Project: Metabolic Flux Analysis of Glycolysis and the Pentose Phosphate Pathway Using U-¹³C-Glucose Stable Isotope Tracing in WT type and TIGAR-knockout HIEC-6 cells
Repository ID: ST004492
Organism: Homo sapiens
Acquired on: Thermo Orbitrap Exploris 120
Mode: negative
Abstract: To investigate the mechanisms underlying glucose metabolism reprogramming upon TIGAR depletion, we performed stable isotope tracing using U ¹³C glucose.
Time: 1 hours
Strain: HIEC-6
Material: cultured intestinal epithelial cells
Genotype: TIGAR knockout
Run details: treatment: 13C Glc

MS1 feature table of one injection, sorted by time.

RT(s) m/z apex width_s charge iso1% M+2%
167 186.046 7.2e5 1 - - -
167 174.957 2.8e5 8 - - -
167 130.051 2.7e5 2 - - -
168 201.038 6.4e5 5 1 8 -
168 216.781 4.3e5 3 1 9 32
168 241.994 2.6e5 4 - - -
168 262.728 2.0e5 2 - - -
168 189.056 1.7e6 3 1 4 15
168 80.917 1.3e6 2 - - -
168 194.906 1.1e6 1 - - -
168 192.066 7.9e5 2 - - -
168 178.844 6.4e5 2 - - -
168 180.842 6.3e5 2 - - -
168 238.984 4.3e5 4 - - -
168 204.048 1.2e6 5 1 5 -
168 186.046 9.0e5 2 1 8 23
168 207.058 6.7e5 4 - - -
168 214.783 4.6e5 3 - - -
168 212.786 3.1e5 3 - - -
168 260.730 2.8e5 2 - - -
168 258.733 2.5e5 2 - - -
168 246.978 2.4e5 4 - - -
168 237.986 2.4e5 4 - - -
168 115.021 2.0e5 4 - - -
169 78.919 1.4e6 3 - - -
169 100.934 3.4e5 5 - - -
169 174.038 3.3e5 6 - - -
169 94.039 1.8e5 5 - - -
169 90.019 1.7e5 5 - - -
169 130.087 9.5e5 8 - - -
169 118.031 1.9e5 4 - - -
169 80.917 1.0e6 1 - - -
169 149.993 1.9e5 8 - - -
170 205.963 4.3e5 6 - - -
170 171.027 2.6e5 5 - - -
170 179.056 2.0e5 2 - - -
170 146.983 1.8e5 8 - - -
170 208.973 4.0e5 9 - - -
171 204.965 2.6e5 9 - - -
171 191.984 4.4e5 1 - - -
